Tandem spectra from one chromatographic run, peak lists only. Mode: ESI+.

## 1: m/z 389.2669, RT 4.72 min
Strong: 95.0881 157.1009 159.1169 211.1493 353.2501 371.2628
Medium: 107.0849 131.0853 133.1009 147.1165 161.1297 197.1335 213.1622 387.2303

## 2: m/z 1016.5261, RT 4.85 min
Strong: 136.0751 575.3530 674.4187
Medium: 227.1022 296.1227 314.1339 474.3022 576.3588 787.5002 788.5082 828.3942 828.8890 877.9285 950.5729

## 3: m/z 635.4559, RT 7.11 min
Strong: 337.2049 355.2150
Medium: 338.2089 356.2194
Weak: 635.4548

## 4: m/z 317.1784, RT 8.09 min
Strong: 317.1782
Weak: 95.0849 97.9664 110.9757 171.0320 186.0555

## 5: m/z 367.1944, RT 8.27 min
Strong: 367.1945
Weak: 97.9688 105.0023 191.0401 209.0478 219.0678 365.1848

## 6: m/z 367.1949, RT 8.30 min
Strong: 367.1942
Medium: 97.9675
Weak: 105.0006 187.0270 277.1107

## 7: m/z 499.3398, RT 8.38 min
Strong: 499.3398
Medium: 372.2175
Weak: 177.1157 218.1171 242.1141 257.1370 373.2191 481.3297 484.3031 485.3119 497.2759 497.3563

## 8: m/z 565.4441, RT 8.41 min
Strong: 565.4445
Medium: 293.2091 295.2246
Weak: 294.2128 296.2278 563.2695

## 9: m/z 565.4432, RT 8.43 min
Strong: 565.4443
Medium: 293.2086 295.2242
Weak: 294.2133 296.2292 563.2672 563.4280

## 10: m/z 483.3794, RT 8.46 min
Strong: 483.3806
Medium: 453.3727 481.3659
Weak: 162.0244 187.0337 204.1029 454.3694 481.2776

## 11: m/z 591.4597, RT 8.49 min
Strong: 591.4600
Medium: 293.2089 321.2403
Weak: 294.2131 322.2434

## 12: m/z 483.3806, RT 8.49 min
Strong: 481.3669 483.3802
Medium: 453.3698
Weak: 187.0361 381.3174 451.3569 480.2871 481.2685

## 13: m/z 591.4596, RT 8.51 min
Strong: 591.4593
Medium: 293.2081 321.2398
Weak: 294.2117 322.2444 533.2535 534.2588

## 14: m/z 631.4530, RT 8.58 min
Strong: 631.4515
Medium: 319.2254 335.2173 361.2357 629.4362
Weak: 293.2160 333.2027 355.0651 362.2374 628.3572

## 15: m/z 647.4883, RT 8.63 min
Strong: 337.2342
Medium: 333.2418 338.2384 647.4850

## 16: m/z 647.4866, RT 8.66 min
Strong: 337.2349
Medium: 333.2393 338.2379 647.4840
Weak: 334.2417

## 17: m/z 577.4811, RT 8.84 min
Strong: 81.0702 109.1021 261.2226 279.2311 577.4846
Medium: 87.0438 95.0861 107.0868 121.1010 123.1152 135.1174 149.1312 161.1335 575.3740

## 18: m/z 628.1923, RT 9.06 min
Strong: 223.0635 355.0697
Medium: 149.0450 224.0649 225.0453 266.9998 281.0505 285.0076 299.0624 356.0714 357.0691 359.0288 371.0999 429.0857

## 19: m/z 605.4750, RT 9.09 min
Strong: 605.4749
Medium: 307.2245
Weak: 308.2285 321.2397 322.2426 547.2677 603.4022

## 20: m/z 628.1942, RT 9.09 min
Strong: 223.0636 355.0700
Medium: 224.0637 225.0431 266.9981 281.0504 285.0111 299.0615 341.0173 356.0703 357.0660 359.0265 371.1001
Weak: 286.0115

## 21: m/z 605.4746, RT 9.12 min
Strong: 605.4762
Medium: 307.2246
Weak: 87.0456 308.2256 321.2394 322.2482 603.4057

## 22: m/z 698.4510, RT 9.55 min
Strong: 698.4518
Medium: 87.0438
Weak: 175.1353 203.1270 675.4524

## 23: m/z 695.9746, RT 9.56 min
Strong: 87.0452
Medium: 117.0905 145.0865 261.1685 675.4639

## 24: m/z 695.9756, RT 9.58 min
Strong: 87.0438

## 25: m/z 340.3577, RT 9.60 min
Strong: 340.3578
Medium: 88.0773

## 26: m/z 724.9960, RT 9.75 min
Strong: 87.0448 117.0914
Medium: 203.1264 417.2412

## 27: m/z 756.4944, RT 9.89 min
Strong: 756.4976
Medium: 87.0443
Weak: 203.1282 341.1942 733.4873

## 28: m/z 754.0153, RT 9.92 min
Strong: 87.0448
Medium: 203.1270 751.5033

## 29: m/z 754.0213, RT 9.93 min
Strong: 87.0438
Medium: 145.0829 203.1246 233.1661 733.9958

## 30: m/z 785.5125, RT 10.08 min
Strong: 785.5143
Medium: 87.0449
Weak: 200.1235 203.1286 261.1722 591.3661 649.4042 762.5107

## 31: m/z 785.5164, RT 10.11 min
Strong: 785.5164
Medium: 87.0447
Weak: 200.1185 203.1287 261.1628 649.4131 782.1850 783.1960

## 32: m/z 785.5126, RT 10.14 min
Strong: 785.5189
Medium: 87.0450 782.1896 783.1813
Weak: 200.1216 203.1256

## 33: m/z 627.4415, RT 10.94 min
Strong: 158.9648 226.9542 389.2474 563.3808 621.4163
Medium: 90.9773 216.9229 351.2273 409.2677 447.3021 467.8125 505.3356 506.3419 625.3637

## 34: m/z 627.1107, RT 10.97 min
Strong: 158.9657 216.9231 226.9513 389.2571 409.2663 447.2896
Medium: 90.9775 117.0920 233.1735 438.2861 505.3385 554.3704 621.4135 624.0362

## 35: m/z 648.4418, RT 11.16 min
Strong: 648.4443
Weak: 117.0914 158.9635 175.0326 226.9532 243.9416 389.2520 447.2924 496.3386 505.3332 563.3733 621.4120 646.4294 646.9319

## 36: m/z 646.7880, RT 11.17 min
Strong: 117.0934 158.9660 226.9505 313.1950 389.2509 409.7701 438.2819 447.2892 505.3271 563.3804 621.4166 622.4196
Medium: 467.3133 554.8758

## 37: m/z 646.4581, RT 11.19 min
Strong: 117.0896 158.9644 175.0364 175.1328 226.9510 380.2474 409.2731 438.2917 447.2941 563.3737 621.4147
Medium: 90.9780 157.1016 505.3325

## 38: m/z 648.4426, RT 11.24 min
Strong: 648.4433
Weak: 117.0916 158.9638 226.9510 380.2499 389.2526 409.7677 438.2862 447.2913 467.3073 496.3410 505.3353 563.3735 621.4084

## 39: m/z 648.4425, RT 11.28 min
Strong: 648.4429
Weak: 117.0882 175.1333 226.9508 331.2055 380.2455 389.2484 438.2856 447.2910 467.3057 505.3328 563.3762 646.4321 646.9288

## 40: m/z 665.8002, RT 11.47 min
Strong: 158.9640 226.9516
Medium: 90.9769 117.0898 175.1327 371.2380 389.2493 409.2651 438.2924 447.2917 467.3062 621.4169
Weak: 526.3536 663.4271

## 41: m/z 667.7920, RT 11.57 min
Strong: 667.7910
Medium: 158.9655 226.9520
Weak: 90.9763 313.2016 389.2493 409.2646 438.2883 447.2921 467.3058 496.3295 505.3353 563.3750 621.4219

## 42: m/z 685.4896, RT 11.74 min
Strong: 87.0451 175.0339 175.1326 226.9523 389.2539 447.2924 505.3343 667.7899 679.4655
Medium: 203.1234 243.9434 438.2912 525.3511 668.1175

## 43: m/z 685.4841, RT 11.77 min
Strong: 87.0464 90.9782 99.0810 157.1054 158.9646 175.0342 186.1213 226.9489 389.2539 409.2690 438.2898 563.3744 667.4565 679.4669

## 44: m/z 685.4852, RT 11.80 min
Strong: 90.9766 117.0928 158.9650 226.9525 409.2685 438.2948 447.2910 496.3348 496.8393 563.3774 621.4233 671.1229 683.4468
Medium: 505.3394

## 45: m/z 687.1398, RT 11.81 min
Strong: 687.1397
Weak: 186.1242 380.2466 389.2548 409.2665 438.2873 447.2948 467.3101 505.3329 525.3467 563.3762 667.7959 680.4648 685.4403

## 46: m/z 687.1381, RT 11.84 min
Strong: 687.1389
Weak: 87.0454 158.9633 175.1331 226.9524 389.2576 409.2649 438.2880 447.2949 467.8109 505.3347 667.4590 679.4586 685.4427

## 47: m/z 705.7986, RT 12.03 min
Strong: 226.9519 705.7999
Medium: 158.9651 686.8020 687.1365 687.4762
Weak: 90.9792 162.9981 203.1275 261.1738 294.9391 362.9257 430.9125 687.8138

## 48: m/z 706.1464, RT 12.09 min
Strong: 706.1439
Medium: 87.0455 158.9638 226.9511 687.1437
Weak: 90.9779 117.0928 362.9281 380.2489 389.2506 447.3033 563.3719 686.7748 704.4807

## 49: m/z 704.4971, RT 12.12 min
Strong: 226.9513
Medium: 90.9771 158.9656
Weak: 87.0456 117.0926 162.9967 175.1347 216.9201 380.2506 409.2627 467.3116 505.3310 525.3586 554.3755

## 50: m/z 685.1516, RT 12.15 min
Strong: 90.9782 226.9536
Medium: 158.9614 175.0292 175.1343 184.8932 216.9228 233.1740 438.7976 447.2984 467.3188 679.4596

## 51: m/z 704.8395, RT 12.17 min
Strong: 226.9529
Medium: 87.0457 117.0888 158.9658 162.9987 216.9162 362.9270 409.2682 447.2993 496.3220 505.3309 679.4692 686.7992 687.1445

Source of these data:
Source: Mus musculus
Mass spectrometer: maXis
Preparation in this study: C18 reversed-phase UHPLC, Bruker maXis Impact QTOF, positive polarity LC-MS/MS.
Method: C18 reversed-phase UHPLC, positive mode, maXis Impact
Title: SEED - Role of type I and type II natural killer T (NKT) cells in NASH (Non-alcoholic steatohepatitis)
